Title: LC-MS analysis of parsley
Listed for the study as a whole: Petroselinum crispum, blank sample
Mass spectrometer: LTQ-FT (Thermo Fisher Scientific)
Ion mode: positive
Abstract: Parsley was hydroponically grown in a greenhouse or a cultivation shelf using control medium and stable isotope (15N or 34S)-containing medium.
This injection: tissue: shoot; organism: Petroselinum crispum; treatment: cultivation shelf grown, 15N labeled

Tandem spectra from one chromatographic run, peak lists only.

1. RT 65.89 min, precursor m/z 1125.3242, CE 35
- Tall, > 40 %: 1024.2283, 1062.2124
- Medium, 10–40 %: 527.5936, 600.3424, 630.4633, 642.1815, 657.9668, 705.3254, 713.7908, 714.6449, 764.7593, 968.7708, 993.1899, 1000.5669, 1023.5769, 1025.1067, 1083.0632, 1106.2147
- Short, ≤ 10 %: 524.9822, 586.5936, 587.5107, 663.9619, 721.4933, 815.6835, 819.8262, 831.7264, 868.4875, 878.5500, 880.8823, 896.6084, 973.1543, 1038.9167, 1063.8567, 1089.0830, 1093.0812, 1107.7002

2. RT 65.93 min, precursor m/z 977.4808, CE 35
- Tall, > 40 %: 667.5001, 815.5314
- Medium, 10–40 %: 685.4357, 814.4243
- Short, ≤ 10 %: 487.5364, 491.5082, 581.4485, 591.3496, 649.4503, 666.4813, 668.2339, 684.7556, 693.3716, 729.2907, 739.5339, 753.3593, 779.5670, 796.5538, 797.5604, 828.9653, 829.6022, 846.4357, 847.5101, 893.4089, 896.9013, 901.6098, 923.5820, 958.6220, 959.5405, 963.9940

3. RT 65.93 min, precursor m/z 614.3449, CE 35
- Tall, > 40 %: 595.7111
- Medium, 10–40 %: 221.2006, 271.1310, 287.1262, 356.3252, 402.8600, 532.8934, 542.4383, 552.1205, 555.4341, 570.5112, 577.2827, 589.8376, 597.4288
- Short, ≤ 10 %: 229.2651, 279.8553, 351.3191, 370.9710, 404.3707, 426.4180, 430.4679, 449.1157, 450.0237, 479.1846, 480.9697, 485.2578, 492.2648, 499.3903, 519.1669, 526.0525, 561.6938, 567.8057, 568.8104, 569.5058, 586.5547, 596.5641

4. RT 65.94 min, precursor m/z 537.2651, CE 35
- Tall, > 40 %: 373.2517
- Short, ≤ 10 %: 233.0444, 251.1890, 267.2197, 327.2803, 355.2603, 391.1656, 491.2520, 501.3040, 518.6749, 519.3437

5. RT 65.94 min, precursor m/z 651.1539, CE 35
- Tall, > 40 %: 271.1042, 519.1730
- Medium, 10–40 %: 272.0806, 520.2637
- Short, ≤ 10 %: 313.0915, 403.1207, 433.1395, 434.2563, 475.1674, 476.2315, 501.3726, 565.1301, 607.4167, 633.3056, 634.2845

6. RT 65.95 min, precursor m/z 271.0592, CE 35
- Tall, > 40 %: 253.1157
- Medium, 10–40 %: 152.9923, 225.1774, 229.1371, 242.9321
- Short, ≤ 10 %: 118.9469, 123.0875, 144.9242, 147.0522, 154.0542, 155.0726, 157.1181, 161.1180, 162.9273, 171.0407, 173.1443, 175.1892, 187.1470, 193.1524, 197.1199, 200.9290, 203.0849, 211.1859, 212.9501, 214.1492, 215.0793, 223.2070, 227.2479, 229.9587, 235.1064, 239.2950, 241.2967, 247.0294, 252.0850, 256.1080, 269.1251

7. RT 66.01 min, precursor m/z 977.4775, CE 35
- Tall, > 40 %: 667.4984, 815.5444
- Medium, 10–40 %: 685.4278, 814.6511, 847.4822
- Short, ≤ 10 %: 307.1757, 563.4648, 581.4606, 583.2970, 649.5715, 666.5624, 725.4063, 733.3287, 739.5285, 754.6412, 777.5723, 779.4616, 796.3891, 797.5533, 813.8647, 828.3317, 829.5538, 846.4216, 857.7993, 886.2844, 897.1106, 901.5349, 950.0047, 958.5134, 959.3829

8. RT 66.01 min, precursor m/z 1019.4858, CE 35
- Tall, > 40 %: 857.4515, 1001.5771
- Medium, 10–40 %: 311.1289, 727.0750, 727.7899, 821.2804, 839.5034, 856.4573, 889.4745, 985.7631, 1000.3097
- Short, ≤ 10 %: 309.9253, 443.3914, 461.4282, 473.2218, 529.5183, 691.8253, 745.7720, 763.4998, 769.7124, 771.2311, 783.9829, 795.3757, 803.6057, 838.5454, 853.4004, 871.8315, 935.6295, 943.5240, 947.4524, 963.6666, 975.4644, 976.8442, 983.5570, 984.8615, 1010.2528

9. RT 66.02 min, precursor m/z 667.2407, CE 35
- Tall, > 40 %: 648.5340, 649.3704
- Medium, 10–40 %: 280.2410, 303.3162, 387.1505, 425.3170, 444.8124, 505.1469, 509.3029, 535.0805, 545.6435, 575.1833, 607.0248, 610.7828, 621.3622, 622.5140, 623.4731, 634.4804, 635.4018, 639.4852, 658.4191
- Short, ≤ 10 %: 304.3206, 426.3695, 452.7031, 454.0565, 497.0420, 514.5764, 547.4144, 574.5020, 601.4831, 605.2213, 613.3217, 619.2275, 620.4012, 630.2864, 631.4211

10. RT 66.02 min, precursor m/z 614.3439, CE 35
- Tall, > 40 %: 595.2427, 595.8509, 596.5960
- Medium, 10–40 %: 276.2783, 297.1283, 351.3966, 363.3760, 377.4532, 401.2648, 415.1588, 416.7550, 420.9975, 431.3707, 449.9161, 478.3969, 481.3860, 483.5479, 488.4321, 508.3983, 523.4814, 527.6649, 529.4359, 530.6926, 538.2618, 545.0280, 560.5086, 566.8694, 569.5439, 571.4149, 576.0668, 576.7639, 578.3680, 585.9061, 592.5858, 597.4782, 605.0690

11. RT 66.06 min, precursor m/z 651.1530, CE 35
- Tall, > 40 %: 271.0749, 519.2458
- Short, ≤ 10 %: 403.2482, 433.1601, 475.3177, 501.0811, 565.2503, 589.5505, 590.5971, 607.4074, 615.4515, 618.1994, 632.4539, 633.3732

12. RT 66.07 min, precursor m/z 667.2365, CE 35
- Tall, > 40 %: 648.6044, 649.4746
- Medium, 10–40 %: 287.0752, 324.2714, 448.8645, 455.4858, 467.4595, 505.1398, 507.2230, 517.3436, 534.4936, 591.5209, 605.3304, 609.6147, 613.5054, 623.3091, 631.0822, 634.7138, 635.4553, 639.9371
- Short, ≤ 10 %: 337.2021, 351.2310, 393.1235, 428.1951, 469.4789, 487.0683, 489.2397, 493.4293, 519.2518, 549.2982, 563.4471, 577.4478, 585.7687, 608.4700, 617.3079, 633.1995

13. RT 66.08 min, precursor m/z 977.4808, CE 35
- Tall, > 40 %: 815.4822
- Medium, 10–40 %: 667.5811, 685.5031, 797.3251, 814.6971, 847.5055
- Short, ≤ 10 %: 487.1676, 565.4439, 581.3331, 599.6381, 649.4317, 666.8516, 668.5681, 684.4319, 733.3238, 739.6761, 751.3549, 777.6446, 779.5955, 813.8120, 828.9376, 829.5831, 846.6476, 893.4713, 901.4145, 958.7242, 959.6174

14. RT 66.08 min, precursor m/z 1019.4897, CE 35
- Tall, > 40 %: 311.1274, 857.3997, 1001.6259
- Medium, 10–40 %: 461.4358, 691.5765, 727.3898, 839.4233, 856.3149, 889.5964, 1000.8358
- Short, ≤ 10 %: 310.0800, 361.2581, 455.3117, 529.5027, 547.4565, 599.0333, 630.7692, 688.5983, 690.9232, 708.4750, 709.4315, 717.2550, 733.5530, 763.3243, 771.4749, 781.4927, 785.3280, 821.5264, 838.4012, 853.5216, 871.4054, 888.9852, 943.6259, 965.5605, 983.3501, 983.9594

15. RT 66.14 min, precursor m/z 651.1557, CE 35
- Tall, > 40 %: 271.0832, 519.1674
- Short, ≤ 10 %: 313.2595, 403.2853, 433.2707, 475.2767, 501.1701, 565.1827, 589.4622, 618.3032, 619.3365, 632.3072, 633.2397

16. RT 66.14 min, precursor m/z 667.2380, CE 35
- Tall, > 40 %: 505.1301, 649.4122
- Medium, 10–40 %: 287.2819, 325.1085, 457.2559, 486.9449, 531.0462, 574.4005, 605.3677, 607.5804, 609.1017, 622.6021, 623.4032, 637.1680, 648.2673, 650.3173
- Short, ≤ 10 %: 291.2082, 366.2305, 397.7791, 426.9980, 509.2421, 533.2623, 535.0693, 539.1998, 547.4035, 565.9987, 570.5309, 585.3762, 594.4581, 603.6435, 616.3771, 618.8956, 631.4736, 633.6808, 635.1948, 645.6611

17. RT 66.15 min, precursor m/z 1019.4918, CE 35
- Tall, > 40 %: 311.0826, 839.4458, 857.4266, 1001.5111
- Medium, 10–40 %: 461.5445, 473.3970, 529.4761, 709.4385, 727.3665, 821.6530, 856.5924, 889.2574, 925.6237, 983.5129, 1000.8552
- Short, ≤ 10 %: 310.1343, 361.0061, 437.3122, 511.6699, 547.5964, 623.4724, 665.3899, 691.4202, 726.5811, 838.8313, 853.7865, 867.1351, 870.8795, 871.7319, 896.2267, 923.3301, 935.5135, 937.3953, 943.5126, 989.3413, 996.2153

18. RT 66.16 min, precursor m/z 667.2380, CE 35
- Tall, > 40 %: 649.6788
- Medium, 10–40 %: 418.1465, 428.1995, 436.8787, 440.3141, 463.3609, 505.3497, 506.1239, 509.3873, 591.9644, 602.2927, 607.6332, 622.5817, 623.6741, 631.8125, 643.9140, 650.5082, 652.7031
- Short, ≤ 10 %: 192.9589, 269.2505, 271.1844, 289.3088, 293.2821, 314.0176, 331.1686, 349.3415, 378.9490, 397.2340, 426.2022, 441.2651, 456.2634, 488.2709, 533.5562, 536.2961, 581.7237, 603.5079

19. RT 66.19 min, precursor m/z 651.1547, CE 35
- Tall, > 40 %: 271.1470, 519.2277
- Short, ≤ 10 %: 313.1182, 403.2328, 433.1706, 475.2256, 501.1664, 565.1961, 589.4123, 590.4620, 607.2297, 618.3162, 632.1868, 633.1339

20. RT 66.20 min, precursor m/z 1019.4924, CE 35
- Tall, > 40 %: 311.0457, 857.3854, 858.3921, 1001.5945
- Medium, 10–40 %: 529.4662, 691.4997, 727.4149, 839.4556, 840.4016, 889.3641, 1002.5510
- Short, ≤ 10 %: 307.2391, 312.0981, 351.2976, 473.1172, 530.3846, 547.8723, 573.3496, 709.4984, 710.7374, 728.4163, 763.4019, 771.4044, 785.3903, 788.0647, 821.3373, 822.4713, 826.1202, 872.4460, 885.8198, 890.5239, 925.4100, 932.6187, 943.3337, 983.6182, 984.3396

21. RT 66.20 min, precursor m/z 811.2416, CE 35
- Tall, > 40 %: 271.0735, 519.1005
- Medium, 10–40 %: 563.3167
- Short, ≤ 10 %: 283.0453, 285.1680, 313.0771, 321.3140, 367.3200, 477.5048, 497.5675, 541.6390, 545.4992, 561.0787, 600.3306, 629.3476, 641.4197, 671.6107, 674.0047, 676.6796, 705.0444, 707.8133, 732.6675, 737.4954, 750.4925, 755.7866, 772.5395, 775.0400, 779.5168, 792.5175, 793.3497

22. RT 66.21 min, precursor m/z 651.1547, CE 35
- Tall, > 40 %: 271.1161, 519.2097
- Medium, 10–40 %: 272.1811, 520.2321
- Short, ≤ 10 %: 313.3262, 403.2650, 433.1376, 434.3057, 475.1365, 501.2719, 565.1121, 566.1289, 589.3417, 590.5004, 633.2892, 634.4205

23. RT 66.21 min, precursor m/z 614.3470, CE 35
- Tall, > 40 %: 527.6469, 595.6103, 596.3977, 604.7919
- Medium, 10–40 %: 287.1817, 288.0407, 303.2039, 309.3200, 310.1377, 390.3007, 404.2864, 449.8143, 462.7109, 491.3022, 495.0486, 501.3884, 525.5823, 537.2883, 538.2255, 545.7535, 548.8418, 556.4247, 567.6918, 568.5660, 571.3049, 571.9174, 573.7170, 582.2137, 591.8165, 597.2833, 599.1586
- Short, ≤ 10 %: 311.2121, 421.1815, 479.5090, 534.4464, 569.7662

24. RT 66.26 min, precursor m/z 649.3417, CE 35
- Tall, > 40 %: 617.1574, 631.2543
- Medium, 10–40 %: 483.3873, 605.4335, 630.5248
- Short, ≤ 10 %: 237.3007, 271.0793, 317.3289, 396.4468, 467.4869, 482.3759, 495.5516, 523.6594, 525.4109, 527.3176, 529.5466, 539.3773, 549.4719, 552.9163, 577.5065, 585.4797, 586.3525, 587.3748, 589.6738, 591.5867, 597.3494, 599.1927, 603.3753, 604.5234, 612.2374, 612.9931, 613.6984, 619.0093, 620.7781, 632.1371, 633.2183

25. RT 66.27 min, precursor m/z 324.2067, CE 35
- Tall, > 40 %: 268.1221
- Short, ≤ 10 %: 212.0669

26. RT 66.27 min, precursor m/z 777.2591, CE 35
- Tall, > 40 %: 271.0745, 519.1716
- Short, ≤ 10 %: 313.1212, 367.2118, 403.1583, 454.3579, 457.0915, 497.3632, 511.2360, 529.4013, 566.4094, 571.3651, 723.4797, 741.9774, 758.5784, 759.4932

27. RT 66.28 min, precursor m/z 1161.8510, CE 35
- Tall, > 40 %: 779.8257, 886.7953, 973.0785
- Medium, 10–40 %: 650.5359, 657.5027, 704.9218, 707.5052, 714.3355, 736.4279, 761.6360, 770.7838, 772.5004, 776.1946, 800.9871, 837.2535, 880.1022, 887.6836, 906.4926, 922.6016, 937.1484, 937.7543, 949.4983, 964.2893, 973.7708, 1005.9004, 1017.5551, 1091.5820, 1138.9106, 1144.2906
- Short, ≤ 10 %: 630.4206, 637.8060, 649.2281, 696.0303, 808.1459, 954.1438, 1062.4033

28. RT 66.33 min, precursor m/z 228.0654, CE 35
- Tall, > 40 %: 187.0529, 210.1650, 211.1660
- Medium, 10–40 %: 179.8611, 199.9889, 207.1562, 219.1859
- Short, ≤ 10 %: 71.9181, 82.0605, 93.1248, 117.0696, 119.0013, 145.8880, 154.0951, 161.8451, 165.9248, 168.0464, 171.8513, 182.0459, 183.0284, 184.1178, 189.1386, 190.0750, 192.0600, 197.9154, 199.0182, 201.0833, 213.2029, 216.0119, 217.2019, 225.0093

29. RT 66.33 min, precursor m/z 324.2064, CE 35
- Tall, > 40 %: 268.1383
- Short, ≤ 10 %: 212.0937

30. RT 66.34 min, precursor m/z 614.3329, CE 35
- Tall, > 40 %: 595.4523, 596.0941, 596.8848
- Medium, 10–40 %: 213.1835, 281.0758, 361.0812, 385.2215, 395.3059, 403.8199, 424.1784, 444.6682, 446.3835, 449.2508, 463.3055, 470.0153, 475.2687, 479.3947, 480.2068, 485.4561, 498.4413, 523.7826, 525.4338, 527.9826, 537.3823, 553.3329, 554.6523, 555.6459, 564.2023, 570.0792, 577.9208, 579.3716, 582.6398, 587.5259, 591.9114, 597.6511, 604.7818

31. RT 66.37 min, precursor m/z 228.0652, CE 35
- Tall, > 40 %: 187.0019, 210.0879, 211.2036
- Medium, 10–40 %: 182.0774, 193.1221, 206.8160
- Short, ≤ 10 %: 82.0937, 88.0480, 102.1368, 109.0790, 111.9049, 116.1001, 119.1294, 125.9693, 130.0453, 133.1641, 138.0858, 144.0461, 150.1384, 150.9806, 165.9896, 169.0042, 170.0449, 172.1670, 180.1947, 184.0135, 192.0246, 198.9281, 204.7672, 208.0861, 211.9187, 213.0084, 217.0514, 224.0166

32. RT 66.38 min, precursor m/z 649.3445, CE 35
- Tall, > 40 %: 617.3865, 631.3145
- Medium, 10–40 %: 599.3990, 616.4157
- Short, ≤ 10 %: 271.3308, 361.2828, 401.1176, 463.3799, 466.8476, 475.2601, 477.4406, 482.1559, 483.2968, 487.5004, 494.9025, 501.2473, 509.3615, 511.2324, 520.7911, 525.4261, 531.6846, 568.6796, 572.9099, 573.5547, 577.7167, 588.4876, 589.5528, 603.3721, 604.8017, 605.4722, 613.5040, 618.2641, 620.6719, 623.0969, 628.7162, 642.9700

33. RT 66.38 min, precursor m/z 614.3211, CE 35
- Tall, > 40 %: 542.4893, 595.4182, 596.1924
- Medium, 10–40 %: 301.1262, 369.0895, 383.2183, 387.7719, 399.3286, 401.3773, 415.4376, 416.5013, 418.4760, 449.2609, 455.2092, 460.4619, 473.5380, 481.5432, 499.4117, 512.3139, 546.2171, 549.3024, 553.2602, 554.4173, 555.2679, 568.0612, 577.9156, 596.9370, 597.5513
- Short, ≤ 10 %: 173.1674, 449.9684, 463.9711, 551.3901, 557.7227, 578.6865, 585.3124, 604.6234

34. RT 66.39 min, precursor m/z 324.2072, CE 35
- Tall, > 40 %: 268.1660
- Short, ≤ 10 %: 212.1248, 306.2347

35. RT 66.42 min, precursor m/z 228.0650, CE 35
- Tall, > 40 %: 186.9577, 210.1587, 211.1826
- Medium, 10–40 %: 170.1181, 182.0274, 206.7724, 208.0003, 219.1837
- Short, ≤ 10 %: 109.1483, 116.0939, 117.0553, 121.9013, 130.0767, 134.1282, 136.1124, 142.0715, 144.0270, 144.8966, 146.0255, 152.9509, 154.0115, 164.1511, 168.9490, 172.2179, 175.0532, 184.1795, 184.9870, 187.9368, 189.9923, 197.8750, 200.2316, 205.1619, 208.9232, 212.1183, 216.1245, 216.9757

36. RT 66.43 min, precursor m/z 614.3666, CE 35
- Tall, > 40 %: 596.4586
- Medium, 10–40 %: 301.3135, 352.9570, 471.7138, 490.5914, 513.7313, 552.2073, 553.4741, 554.7027, 569.0496, 571.1071, 586.3067, 595.3436, 597.5173, 604.8968
- Short, ≤ 10 %: 263.1888, 265.3179, 269.9891, 334.8340, 361.0656, 385.4491, 425.9373, 428.2240, 447.4486, 450.1757, 453.3101, 470.2778, 475.4277, 478.4239, 497.8163, 530.6729, 537.9991, 544.6429, 568.3870, 570.2676, 572.7136

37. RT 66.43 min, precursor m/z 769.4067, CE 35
- Tall, > 40 %: 751.5132
- Medium, 10–40 %: 271.1910, 601.4052, 629.1850, 723.8495, 733.6780, 752.3221
- Short, ≤ 10 %: 279.2889, 293.0092, 353.0923, 363.0780, 395.1940, 481.3244, 523.6735, 545.3777, 555.2944, 571.3259, 597.3978, 638.6933, 646.4332, 647.9984, 663.1301, 668.4547, 669.0919, 677.4460, 679.3375, 680.4128, 681.5607, 707.5288, 711.6697, 715.5891, 725.6738, 731.9492, 737.3879, 739.2153, 741.4865

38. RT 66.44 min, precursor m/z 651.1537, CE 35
- Tall, > 40 %: 271.1082, 519.1765
- Medium, 10–40 %: 272.0947, 520.2737
- Short, ≤ 10 %: 403.2160, 433.1960, 475.2689, 501.2852, 565.1717, 566.3646, 607.3149, 619.3843, 633.2623, 634.4395

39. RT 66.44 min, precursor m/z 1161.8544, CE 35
- Tall, > 40 %: 723.3442, 837.3512, 886.7753, 887.5474, 972.9421, 973.6863
- Medium, 10–40 %: 531.2092, 622.5530, 669.2098, 673.5043, 743.3939, 779.7972, 780.4065, 808.7637, 813.8638, 821.6299, 827.8988, 830.3545, 847.4390, 871.0684, 880.4741, 908.0763, 912.1119, 916.1436, 923.3469, 937.3540, 938.2520, 972.0833, 999.5345, 1038.6121, 1105.6599, 1115.8285, 1143.8568
- Short, ≤ 10 %: 332.0138, 482.4472, 926.4364

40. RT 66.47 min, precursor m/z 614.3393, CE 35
- Tall, > 40 %: 481.9547, 523.2951, 553.1161, 556.1932, 591.1818, 595.5772, 596.3685, 597.2228
- Medium, 10–40 %: 269.1400, 300.2247, 371.2194, 395.3334, 403.7742, 413.7256, 433.3208, 441.3569, 442.2317, 450.1658, 486.9324, 491.5522, 499.3004, 500.2518, 517.4410, 518.3016, 520.9141, 521.5681, 533.6603, 536.7703, 554.6514, 558.9097, 569.2444, 573.2773, 577.3655, 578.0861, 594.7516, 598.3177
